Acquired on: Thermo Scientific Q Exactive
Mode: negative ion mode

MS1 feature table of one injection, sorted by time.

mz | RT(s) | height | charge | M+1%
96.962 | 343 | 5.8e4 | - | -
118.994 | 343 | 2.4e5 | - | -
241.931 | 343 | 1.6e5 | - | -
178.979 | 343 | 1.4e5 | - | -
140.963 | 343 | 1.2e5 | - | -
238.959 | 343 | 8.3e4 | - | -
240.036 | 343 | 8.1e4 | - | -
88.997 | 343 | 4.8e4 | - | -
294.997 | 343 | 4.8e4 | - | -
129.019 | 344 | 4.7e5 | 1 | 7
119.076 | 344 | 1.9e5 | - | -
94.972 | 345 | 2.8e5 | - | -
255.047 | 345 | 1.8e5 | - | -
178.980 | 345 | 9.2e4 | - | -
239.197 | 345 | 6.3e4 | - | -
125.018 | 345 | 4.2e5 | - | -
228.081 | 345 | 1.8e5 | - | -
408.144 | 345 | 8.5e4 | - | -
299.006 | 345 | 7.3e4 | - | -
245.027 | 346 | 5.0e4 | - | -
291.077 | 346 | 4.8e4 | - | -
216.099 | 347 | 6.9e4 | - | -
166.984 | 347 | 4.9e4 | - | -
242.176 | 347 | 3.4e5 | - | -
105.019 | 347 | 1.9e5 | - | -
98.007 | 347 | 1.3e5 | - | -
133.014 | 348 | 6.0e4 | - | -
140.964 | 348 | 9.7e4 | - | -
143.991 | 350 | 2.9e5 | - | -
219.977 | 350 | 5.4e4 | - | -
111.947 | 350 | 1.4e5 | - | -
119.077 | 351 | 2.4e5 | - | -
397.075 | 351 | 7.5e4 | - | -
127.015 | 351 | 6.9e4 | - | -
162.940 | 351 | 2.4e5 | - | -
457.096 | 351 | 4.7e4 | - | -
156.927 | 352 | 2.0e5 | - | -
278.929 | 352 | 4.9e4 | - | -
102.056 | 352 | 2.5e5 | - | -
155.874 | 352 | 1.4e5 | - | -
135.030 | 352 | 1.2e5 | - | -
138.860 | 352 | 5.2e4 | - | -
158.939 | 353 | 1.9e5 | - | -
225.062 | 353 | 1.6e5 | - | -
106.041 | 353 | 1.3e5 | - | -
165.040 | 353 | 1.2e5 | - | -
225.015 | 353 | 8.9e4 | - | -
177.040 | 354 | 3.9e5 | - | -
237.061 | 354 | 3.7e5 | - | -
281.107 | 354 | 3.1e5 | - | -
105.955 | 354 | 2.7e5 | - | -
207.051 | 354 | 2.1e5 | - | -
150.002 | 354 | 1.9e5 | - | -
146.046 | 354 | 1.3e5 | - | -
136.040 | 354 | 1.2e5 | - | -
168.066 | 354 | 9.6e4 | - | -
190.036 | 354 | 9.5e4 | - | -
76.012 | 354 | 7.1e4 | - | -
215.015 | 354 | 6.9e4 | - | -
112.923 | 354 | 6.2e4 | - | -
206.067 | 354 | 6.0e4 | - | -
222.098 | 354 | 5.6e4 | - | -
266.187 | 354 | 5.3e4 | - | -
104.035 | 354 | 5.0e4 | - | -
180.037 | 354 | 4.7e4 | - | -
233.086 | 354 | 4.6e5 | - | -
135.045 | 354 | 1.7e5 | - | -
314.980 | 354 | 1.7e5 | - | -
322.123 | 354 | 1.1e5 | - | -
108.046 | 354 | 1.1e5 | - | -
235.181 | 354 | 1.1e5 | - | -
533.008 | 354 | 1.0e5 | - | -
352.030 | 354 | 9.6e4 | - | -
346.260 | 354 | 8.4e4 | - | -
215.051 | 354 | 7.8e4 | - | -
389.291 | 354 | 7.7e4 | - | -
240.992 | 354 | 7.1e4 | - | -
214.048 | 354 | 5.9e4 | - | -
238.093 | 354 | 5.6e4 | - | -
492.854 | 354 | 4.9e4 | - | -
430.929 | 355 | 7.6e4 | - | -
134.945 | 355 | 7.5e4 | - | -
337.974 | 355 | 6.0e4 | - | -
141.030 | 355 | 5.9e4 | - | -
144.045 | 355 | 4.9e4 | - | -
157.013 | 355 | 3.8e5 | - | -
156.967 | 355 | 2.1e5 | - | -
156.957 | 355 | 1.3e5 | - | -
116.044 | 355 | 7.6e4 | - | -
113.001 | 355 | 5.1e4 | - | -
435.031 | 356 | 2.1e5 | - | -
312.932 | 356 | 2.0e5 | - | -
144.973 | 356 | 1.6e5 | - | -
332.953 | 356 | 1.6e5 | - | -
171.006 | 356 | 1.3e5 | - | -
630.901 | 356 | 6.3e4 | - | -
134.943 | 356 | 5.0e5 | - | -
355.946 | 356 | 4.5e5 | 1 | 20
97.977 | 356 | 3.3e5 | - | -
549.902 | 356 | 2.8e5 | - | -
